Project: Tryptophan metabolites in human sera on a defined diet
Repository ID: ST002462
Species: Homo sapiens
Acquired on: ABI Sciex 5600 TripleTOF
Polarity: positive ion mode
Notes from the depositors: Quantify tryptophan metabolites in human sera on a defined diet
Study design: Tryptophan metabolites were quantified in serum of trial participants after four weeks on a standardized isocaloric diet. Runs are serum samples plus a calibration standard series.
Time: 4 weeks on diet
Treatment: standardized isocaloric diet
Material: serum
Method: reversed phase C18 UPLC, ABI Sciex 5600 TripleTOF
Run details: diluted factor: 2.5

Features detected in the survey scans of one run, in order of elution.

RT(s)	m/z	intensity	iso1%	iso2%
911	459.307	1.9e2	-	-
911	367.342	1.7e2	-	-
911	375.295	1.6e2	-	-
911	394.346	1.5e2	-	-
911	355.149	8.6e1	-	-
913	171.118	7.1e2	-	-
913	284.295	2.8e2	-	-
913	463.361	1.8e2	-	-
913	345.283	1.4e2	-	-
913	438.371	1.4e2	-	-
913	420.296	1.2e2	-	-
913	476.366	1.0e2	-	-
913	335.260	5.6e1	-	-
915	237.246	7.9e2	-	-
915	383.326	7.0e2	-	-
915	125.106	4.7e2	-	-
915	219.234	3.1e2	-	-
915	433.343	2.9e2	-	-
915	429.311	2.6e2	-	-
915	276.259	2.3e2	-	-
915	429.386	1.7e2	-	-
915	443.386	1.5e2	-	-
915	267.225	1.1e2	-	-
915	449.869	1.1e2	-	-
915	419.401	8.8e1	-	-
915	425.374	7.7e1	-	-
918	281.279	6.8e2	21	-
918	321.277	6.4e2	-	-
918	227.224	3.5e2	-	-
918	229.167	2.8e2	-	-
918	412.322	2.5e2	-	-
918	384.367	1.8e2	-	-
918	327.256	1.7e2	-	-
918	371.358	1.7e2	-	-
918	456.010	1.6e2	-	-
918	299.292	1.4e2	-	-
918	257.279	9.2e1	-	-
918	404.874	8.8e1	-	-
918	84.966	7.4e1	-	-
918	391.399	6.1e1	-	-
920	333.317	8.2e2	-	-
920	461.380	5.6e2	-	-
920	487.398	5.2e2	48	-
920	347.297	4.7e2	-	-
920	249.211	4.5e2	-	-
920	439.397	3.4e2	-	-
920	470.445	3.1e2	-	-
920	421.378	2.6e2	-	-
920	437.380	2.5e2	-	-
920	481.408	1.6e2	-	-
920	433.384	1.3e2	-	-
920	454.354	1.2e2	-	-
920	431.439	1.0e2	-	-
920	475.438	1.0e2	-	-
920	382.340	1.0e2	-	-
920	415.407	8.5e1	-	-
922	491.432	7.0e2	-	-
922	419.365	6.7e2	26	-
922	389.311	6.2e2	-	-
922	459.362	5.8e2	-	-
922	365.310	5.3e2	-	-
922	438.343	3.6e2	-	-
922	315.291	3.0e2	39	-
922	497.397	1.8e2	-	-
922	205.179	1.7e2	-	-
922	477.415	1.4e2	-	-
922	307.299	9.0e1	-	-
922	225.207	8.9e1	-	-
925	451.357	7.5e2	-	-
925	464.368	5.9e2	-	-
925	221.176	2.4e2	-	-
925	473.347	2.3e2	-	-
925	393.258	1.4e2	-	-
927	290.681	6.1e2	29	-
927	282.195	4.9e2	-	-
927	242.274	3.9e2	-	-
927	111.126	1.5e2	-	-
929	237.246	3.0e2	-	-
932	277.248	5.2e2	21	-
932	344.321	2.2e2	-	-
932	380.295	2.0e2	-	-
932	405.421	1.4e2	-	-
932	497.928	1.0e2	-	-
932	273.198	9.4e1	-	-
934	468.447	6.2e2	-	-
934	400.326	4.2e2	-	-
934	467.429	3.6e2	-	-
934	355.327	2.1e2	-	-
934	395.323	2.1e2	-	-
934	350.241	2.0e2	-	-
934	379.328	2.0e2	-	-
934	364.354	2.0e2	-	-
934	403.404	2.0e2	-	-
934	490.037	1.8e2	80	-
934	466.416	1.8e2	-	-
934	349.226	1.8e2	-	-
934	361.316	1.7e2	-	-
934	295.184	1.1e2	-	-
934	371.269	1.1e2	-	-
934	401.387	9.3e1	-	-
934	270.310	9.2e1	-	-
934	211.190	9.1e1	-	-
934	242.312	8.5e1	-	-
934	418.304	8.3e1	-	-
936	124.098	5.2e2	-	-
936	451.416	3.5e2	-	-
936	407.385	2.9e2	-	-
936	402.819	2.3e2	-	-
936	495.454	2.2e2	-	-
936	283.208	2.1e2	-	-
936	424.413	1.9e2	-	-
936	358.347	1.3e2	-	-
936	136.074	1.1e2	-	-
936	405.338	1.1e2	-	-
936	354.226	1.0e2	-	-
936	424.826	9.9e1	-	-
936	350.294	8.6e1	-	-
936	143.972	8.1e1	-	-
936	103.964	7.5e1	-	-
936	84.965	7.2e1	-	-
936	74.065	6.3e1	-	-
936	327.116	6.1e1	-	-
936	53.847	5.7e1	-	-
938	199.190	5.1e2	-	-
938	227.225	5.0e2	-	-
938	468.357	4.4e2	-	-
938	339.222	3.5e2	-	-
938	459.363	3.1e2	-	-
938	181.176	2.9e2	-	-
938	450.422	2.8e2	-	-
938	171.155	2.7e2	-	-
938	343.237	2.6e2	-	-
938	163.164	2.4e2	-	-
938	157.137	2.3e2	-	-
938	327.264	2.3e2	-	-
938	153.141	2.2e2	-	-
938	241.242	2.0e2	-	-
938	195.195	2.0e2	-	-
938	397.380	1.5e2	-	-
938	324.328	1.5e2	-	-
938	391.406	1.3e2	-	-
938	129.103	1.3e2	-	-
938	199.226	1.1e2	-	-
938	214.207	9.9e1	-	-
938	185.135	8.8e1	-	-
938	337.310	6.5e1	-	-
941	213.207	4.6e2	-	-
941	305.279	3.8e2	29	-
941	185.173	3.6e2	-	-
941	380.255	3.4e2	-	-
941	367.335	2.5e2	-	-
941	382.250	2.4e2	-	-
941	143.120	1.7e2	-	-
941	177.181	1.6e2	-	-
941	123.109	1.4e2	-	-
941	351.287	1.1e2	-	-
941	141.177	9.3e1	-	-
941	127.160	8.4e1	-	-
941	92.044	8.3e1	-	-
941	199.114	8.3e1	-	-
941	278.246	7.9e1	-	-
941	155.195	7.2e1	-	-
943	381.307	2.6e2	-	-
943	367.374	2.5e2	-	-
943	464.400	1.6e2	-	-
943	395.375	1.5e2	-	-
943	423.396	1.4e2	-	-
943	457.350	1.2e2	-	-
943	280.195	1.1e2	-	-
943	363.291	1.1e2	-	-
943	417.385	1.0e2	-	-
943	115.085	7.9e1	-	-
945	223.192	7.4e2	-	-
945	139.124	1.7e2	-	-
945	54.036	1.7e2	-	-
945	399.371	8.3e1	-	-
945	151.125	7.2e1	-	-
948	246.256	5.9e2	-	-
948	433.419	5.7e2	33	-
948	198.206	4.9e2	-	-
948	415.408	2.1e2	-	-
948	489.884	2.1e2	-	-
948	128.119	2.0e2	-	-
948	149.147	2.0e2	-	-
948	167.159	1.9e2	-	-
948	212.224	1.9e2	-	-
948	335.299	1.8e2	-	-
948	238.242	1.7e2	-	-
948	262.163	1.6e2	-	-
948	151.163	1.5e2	-	-
948	175.165	1.5e2	-	-
948	321.244	1.4e2	-	-
948	323.295	1.3e2	-	-
948	193.179	1.2e2	-	-
948	147.130	1.0e2	-	-
950	393.133	4.9e2	-	-
950	451.432	3.4e2	-	-
950	307.299	2.8e2	-	-
950	367.381	2.2e2	-	-
950	493.173	2.0e2	-	-
950	384.367	1.8e2	-	-
950	200.187	1.5e2	-	-
950	298.313	1.4e2	-	-
950	365.307	1.4e2	-	-
950	337.208	1.2e2	-	-
950	486.904	1.2e2	-	-
950	418.298	7.7e1	-	-
950	406.388	5.9e1	-	-
952	297.276	6.6e2	-	-
952	341.307	6.5e2	-	-
952	409.343	5.1e2	-	-
952	429.424	4.6e2	-	-
952	431.331	3.2e2	-	-
952	342.318	2.7e2	39	-
952	483.425	2.3e2	-	-
952	423.303	2.2e2	-	-
952	337.274	2.2e2	-	-
952	291.302	1.9e2	-	-
952	402.816	1.5e2	-	-
952	429.299	1.3e2	-	-
952	362.314	7.3e1	-	-
955	465.414	5.6e2	-	-
955	285.311	4.3e2	-	-
955	297.312	3.9e2	-	-
955	489.380	3.4e2	45	-
955	431.404	2.6e2	-	-
955	371.145	1.7e2	-	-
955	399.819	1.1e2	-	-
955	333.316	1.1e2	-	-
955	364.854	1.0e2	-	-
955	449.382	8.7e1	-	-
955	336.168	8.3e1	-	-
957	445.380	3.5e2	-	-
957	385.348	2.4e2	-	-
957	450.421	2.4e2	-	-
957	358.348	2.2e2	-	-
957	345.321	1.9e2	-	-
957	383.367	1.7e2	-	-
957	371.314	1.6e2	-	-
957	382.270	1.4e2	-	-
957	403.821	1.2e2	-	-
957	459.394	1.1e2	-	-
957	412.823	1.1e2	-	-
957	495.462	9.2e1	-	-
957	253.244	8.6e1	-	-
957	294.277	8.0e1	-	-
959	198.206	4.1e2	-	-
959	184.189	4.0e2	-	-
959	399.270	3.9e2	-	-
959	224.225	3.5e2	-	-
959	165.180	3.1e2	-	-
959	196.190	2.4e2	-	-
959	121.112	1.0e2	-	-
961	279.413	7.0e2	-	-
961	170.171	3.6e2	-	-
961	210.208	3.2e2	-	-
961	156.153	3.2e2	-	-
961	142.136	3.0e2	-	-
961	179.198	2.8e2	-	-
961	262.280	1.1e2	-	-
964	441.351	4.5e2	38	-
964	421.379	2.8e2	-	-
964	329.285	1.3e2	-	-
964	463.432	1.3e2	-	-
964	456.370	9.8e1	-	-
966	359.358	5.4e2	26	-
966	461.380	3.4e2	36	-
966	467.360	2.7e2	-	-
966	488.405	2.2e2	-	-
966	402.325	1.4e2	-	-
966	405.422	1.3e2	-	-
966	168.154	9.6e1	-	-
966	476.369	8.6e1	-	-
966	448.442	8.0e1	-	-
966	321.280	8.0e1	-	-
968	449.417	6.0e2	-	-
968	310.347	5.0e2	-	-
968	363.332	2.5e2	-	-
968	493.377	2.0e2	-	-
968	479.430	2.0e2	-	-
968	437.377	1.5e2	-	-
968	432.405	1.2e2	-	-
968	405.885	9.4e1	-	-
968	401.391	8.7e1	-	-
968	193.143	6.6e1	-	-
971	429.313	5.0e2	-	-
971	481.408	4.6e2	-	-
971	311.350	1.8e2	-	-
971	295.260	1.5e2	-	-
971	401.318	1.2e2	-	-
971	349.326	1.1e2	-	-
971	431.437	1.0e2	-	-
971	229.167	1.0e2	-	-
971	395.373	9.5e1	-	-
971	351.289	7.8e1	-	-
971	253.170	7.4e1	-	-
973	354.295	6.2e2	-	-
973	379.329	4.3e2	-	-
973	475.362	1.2e2	-	-
973	385.222	7.1e1	-	-
975	403.406	4.1e2	-	-
975	250.206	4.0e2	-	-
975	226.205	3.2e2	-	-
975	417.348	2.6e2	-	-
975	471.400	2.5e2	-	-
975	420.370	1.6e2	-	-
975	395.319	1.3e2	-	-
975	261.157	1.3e2	-	-
975	363.116	1.1e2	-	-
975	432.410	9.1e1	-	-
975	371.811	8.4e1	91	-
975	257.275	8.1e1	-	-
975	203.200	7.8e1	-	-
975	179.126	7.3e1	-	-
975	310.271	5.8e1	-	-
978	159.625	2.9e2	-	-
978	423.822	2.4e2	-	-
978	453.350	1.3e2	-	-
978	355.832	1.2e2	-	-
978	211.192	1.0e2	-	-
978	229.223	1.0e2	-	-
978	179.161	8.7e1	-	-
980	108.090	4.2e2	-	-
980	485.379	3.1e2	-	-
980	449.378	2.5e2	-	-
980	223.194	2.4e2	-	-
980	389.387	1.9e2	-	-
980	433.341	1.7e2	-	-
980	377.364	1.5e2	-	-
980	474.403	1.2e2	-	-
980	368.381	1.2e2	-	-
982	415.324	3.2e2	-	-
982	247.267	2.2e2	-	-
982	299.292	2.2e2	-	-
982	367.379	2.0e2	-	-
982	416.832	1.7e2	-	-
982	436.398	1.3e2	-	-
982	335.255	1.2e2	-	-
982	118.096	1.1e2	-	-
982	115.103	7.1e1	-	-
984	451.394	1.8e2	-	-
984	313.274	1.5e2	-	-
984	448.401	1.4e2	-	-
984	363.329	1.1e2	-	-
987	435.448	4.3e2	-	-
987	217.128	2.8e2	-	-
987	333.318	2.0e2	-	-
987	126.971	1.4e2	-	-
987	199.116	1.1e2	-	-
987	279.126	9.5e1	-	-
987	431.445	9.3e1	-	-
987	453.416	7.5e1	-	-
987	115.974	7.0e1	-	-
989	370.856	8.2e2	-	-
989	488.544	7.1e2	24	-
989	183.157	6.5e2	-	-
989	409.320	5.6e2	42	-
989	334.313	5.2e2	-	-
989	250.281	4.8e2	-	-
989	424.828	4.8e2	35	-
989	163.127	4.4e2	-	-
989	305.192	3.8e2	-	-
989	364.303	3.6e2	-	-
989	181.141	3.4e2	-	-
989	473.419	3.3e2	-	-
989	416.336	3.2e2	-	-
989	387.302	3.2e2	39	-
989	264.298	3.2e2	-	-
989	489.545	3.2e2	-	-
989	249.213	3.1e2	-	-
989	344.331	3.1e2	30	-
989	135.129	3.0e2	-	-
989	266.287	2.9e2	-	-
989	364.803	2.8e2	-	-
989	373.289	2.8e2	37	-
989	364.353	2.6e2	-	-
989	327.243	2.6e2	-	-
989	319.230	2.6e2	-	-
989	360.362	2.5e2	-	-
989	247.270	2.4e2	-	-
989	195.122	2.3e2	-	-
989	322.311	2.3e2	-	-
989	406.839	2.3e2	-	-
989	406.323	2.2e2	-	-
989	275.196	2.2e2	-	-
989	341.341	2.2e2	-	-
989	445.378	2.1e2	-	-
989	385.356	1.9e2	-	-
989	308.282	1.9e2	-	-
989	405.820	1.8e2	-	-
989	296.292	1.8e2	-	-
989	239.178	1.7e2	-	-
989	307.214	1.7e2	-	-
989	242.311	1.6e2	-	-
989	147.130	1.6e2	-	-
989	492.402	1.6e2	-	-
989	431.372	1.5e2	-	-
989	311.330	1.5e2	-	-
989	496.396	1.5e2	-	-
989	403.825	1.5e2	-	-
